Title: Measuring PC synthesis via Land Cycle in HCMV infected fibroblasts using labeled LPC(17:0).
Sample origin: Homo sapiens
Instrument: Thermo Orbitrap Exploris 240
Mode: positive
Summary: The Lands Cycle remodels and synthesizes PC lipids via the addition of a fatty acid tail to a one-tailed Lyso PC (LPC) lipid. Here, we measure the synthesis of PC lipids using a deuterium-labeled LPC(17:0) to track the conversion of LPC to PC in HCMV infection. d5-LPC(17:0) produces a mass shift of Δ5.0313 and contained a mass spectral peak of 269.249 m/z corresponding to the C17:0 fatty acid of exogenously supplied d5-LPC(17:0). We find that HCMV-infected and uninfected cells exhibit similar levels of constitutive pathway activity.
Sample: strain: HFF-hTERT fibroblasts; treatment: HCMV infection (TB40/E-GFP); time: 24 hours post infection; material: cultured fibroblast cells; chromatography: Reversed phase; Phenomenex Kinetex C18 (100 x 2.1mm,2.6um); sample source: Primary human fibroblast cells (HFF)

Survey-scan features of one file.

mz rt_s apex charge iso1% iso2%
708.6293 547 1.2e5 1 56 -
723.7341 547 8.1e4 1 39 -
607.5666 547 9.4e4 - - -
835.6382 547 6.0e4 - - -
812.6531 548 2.1e5 1 41 -
720.6868 548 8.7e4 1 51 -
726.6963 548 6.4e4 - - -
647.5588 548 6.3e4 - - -
662.6449 549 6.1e5 1 48 12
644.6341 549 4.2e5 1 55 11
834.6344 549 1.0e5 - - -
858.6935 549 7.1e4 - - -
904.7153 549 6.1e4 1 54 -
896.7102 550 3.7e5 - - -
666.6033 550 2.5e5 1 42 11
763.7666 550 1.9e5 1 55 -
920.7106 550 1.6e5 1 55 -
671.5610 550 1.6e5 1 42 -
750.6975 550 1.5e5 1 39 -
678.6040 550 7.1e4 1 43 -
789.7623 550 6.3e4 - - -
844.7345 550 1.6e5 - - -
946.7254 550 5.9e4 1 65 -
684.6310 552 4.1e5 1 54 16
689.5849 552 8.5e4 1 50 -
768.7239 552 7.2e4 1 77 -
649.5923 552 2.0e5 1 50 14
593.5507 552 8.3e4 1 44 -
633.5435 552 7.3e4 1 54 -
843.7317 553 3.0e5 - - -
631.6138 553 1.3e5 1 47 -
845.7381 553 5.8e4 - - -
712.6817 553 1.3e5 1 57 -
884.7101 553 9.3e4 - - -
676.6605 553 7.3e4 1 38 -
690.6757 553 5.8e4 1 48 -
906.2595 554 7.9e5 1 90 74
830.6641 555 6.5e5 1 53 14
874.6256 555 1.3e5 1 55 -
852.6459 555 2.5e5 1 60 -
804.6843 556 1.2e5 1 50 -
638.6442 556 1.2e5 1 57 -
682.6712 557 9.6e4 1 59 -
878.6613 557 6.4e4 1 65 -
856.6791 557 1.6e5 1 58 -
855.7029 559 8.7e4 - - -
1062.9035 559 6.3e4 1 73 -
1056.8206 559 6.1e4 1 71 -
676.6406 560 4.5e5 1 48 -
688.6006 560 2.0e5 1 48 -
1322.2645 560 2.0e5 1 95 40
763.7471 560 1.4e5 1 63 -
795.7727 560 1.3e5 1 62 -
716.6335 560 8.3e4 1 51 -
734.5970 560 7.4e4 - - -
710.6450 560 7.3e4 - - -
1030.8054 560 5.8e4 1 85 -
830.6994 560 3.1e5 - - -
776.7655 560 2.7e5 - - -
709.7182 560 2.7e5 1 51 18
614.6232 560 2.4e5 1 39 -
740.6146 560 2.2e5 1 46 -
694.6819 560 2.2e5 1 50 -
723.7338 560 1.6e5 1 36 -
854.6987 560 1.6e5 - - -
694.6527 560 1.3e5 1 34 -
697.6287 560 1.2e5 - - -
735.7156 560 1.1e5 - - -
1048.8157 560 1.1e5 1 52 -
846.6955 560 1.0e5 1 61 -
881.7190 560 1.0e5 - - -
791.7777 560 9.3e4 1 41 -
749.7515 560 8.6e4 - - -
1301.2864 560 8.5e4 - - -
766.6106 560 6.9e4 - - -
690.6568 560 6.4e4 - - -
802.5850 560 6.4e4 1 62 -
679.4308 561 2.4e5 1 58 -
780.5515 561 2.4e5 1 42 -
730.5853 561 6.2e4 - - -
712.6451 562 5.7e5 - - -
831.7028 562 1.7e5 1 42 -
803.7778 562 1.4e5 1 51 -
763.7673 562 8.2e4 1 74 -
923.7297 562 7.7e4 - - -
724.6402 562 6.3e4 - - -
698.6425 563 4.1e5 1 56 19
777.7826 563 4.0e5 1 65 -
481.4251 563 3.8e5 1 35 -
605.5481 563 6.6e4 - - -
692.6185 564 9.6e4 1 50 -
583.5658 564 6.7e4 - - -
509.4563 564 3.6e5 1 39 -
697.6085 564 1.4e5 - - -
880.7152 564 1.4e5 - - -
691.5274 564 9.4e4 1 60 -
752.6764 564 8.1e4 1 67 -
743.5412 564 7.5e4 - - -
653.5710 564 7.5e4 - - -
872.7101 565 6.5e5 1 49 17
